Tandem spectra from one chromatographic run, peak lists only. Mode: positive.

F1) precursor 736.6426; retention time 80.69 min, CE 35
M/Z  RelativeIntensity [%]
719.440  75.9
718.348  100.0
700.580  48.2
645.511  45.2
638.514  55.5
615.872  43.3
589.475  28.9
574.462  40.3
572.585  35.0
553.104  43.2
541.956  27.5
519.294  21.7
493.655  22.2
456.477  32.6
435.869  31.9
405.119  21.7
397.202  26.6
337.217  27.5
272.153  19.8
271.271  31.5
268.811  37.4
236.955  20.7

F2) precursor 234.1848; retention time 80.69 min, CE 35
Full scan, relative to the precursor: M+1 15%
M/Z  RelativeIntensity [%]
218.163  6.3
208.135  4.1
166.026  10.5
124.060  55.1
122.968  100.0
122.028  80.4
107.077  18.8
106.030  36.7
104.988  28.5

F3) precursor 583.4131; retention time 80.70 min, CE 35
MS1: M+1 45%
M/Z  RelativeIntensity [%]
565.535  18.1
491.436  100.0
425.220  11.9
399.352  4.8
377.239  6.9
364.449  4.9
221.124  12.9

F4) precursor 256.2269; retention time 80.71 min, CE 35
M/Z  RelativeIntensity [%]
239.272  47.3
238.225  100.0
228.120  6.7
221.198  80.0
203.186  49.7
196.219  4.4
179.177  5.8
97.042  7.2

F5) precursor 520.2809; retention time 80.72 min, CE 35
M/Z  RelativeIntensity [%]
502.337  60.0
184.127  100.0

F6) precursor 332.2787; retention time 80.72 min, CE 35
M/Z  RelativeIntensity [%]
315.074  69.1
314.192  100.0
297.265  76.9
296.268  7.6
283.347  5.1
272.102  8.5
271.183  8.3
254.971  9.6
254.180  7.8
243.073  6.2
240.176  6.2
228.260  6.9
227.034  13.9
226.048  8.3
198.236  6.3
192.175  5.0
190.955  54.9
176.936  8.4
176.064  12.6
171.905  5.1
141.149  7.1
105.975  5.7

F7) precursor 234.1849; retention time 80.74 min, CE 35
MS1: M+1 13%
M/Z  RelativeIntensity [%]
121.980  100.0
104.973  35.0

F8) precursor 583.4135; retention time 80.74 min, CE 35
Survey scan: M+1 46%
M/Z  RelativeIntensity [%]
565.414  17.4
491.462  100.0
477.344  5.8
425.439  10.7
399.343  6.0
377.360  7.2
221.160  15.2

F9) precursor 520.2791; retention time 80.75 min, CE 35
M/Z  RelativeIntensity [%]
502.384  66.0
394.881  4.1
183.962  100.0

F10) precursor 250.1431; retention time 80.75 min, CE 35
M/Z  RelativeIntensity [%]
240.957  39.2
235.256  30.7
232.145  64.8
222.145  43.5
209.063  38.3
206.207  27.3
204.947  8.8
204.085  100.0
190.972  7.0
190.099  12.5
180.052  31.8
175.913  19.8
171.948  9.4
161.033  21.1
147.894  25.6
140.091  7.6
138.039  13.9
121.041  40.8
109.958  6.8
95.934  36.3

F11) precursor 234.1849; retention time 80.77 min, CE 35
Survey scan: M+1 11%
M/Z  RelativeIntensity [%]
121.966  100.0
104.954  35.7

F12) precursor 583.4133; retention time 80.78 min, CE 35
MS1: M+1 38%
M/Z  RelativeIntensity [%]
566.383  22.1
565.404  16.4
492.481  100.0
491.377  47.1
478.322  7.3
477.545  4.9
426.386  6.2
425.339  9.6
385.154  4.6
378.221  4.2
377.298  5.6
247.169  5.3
222.181  7.5
221.083  12.3
209.126  4.2

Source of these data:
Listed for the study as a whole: Petroselinum crispum, blank sample
Acquired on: LTQ-FT (Thermo Fisher Scientific)
Sample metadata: treatment: greenhouse grown; tissue: shoot; organism: Petroselinum crispum
Data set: LC-MS analysis of parsley
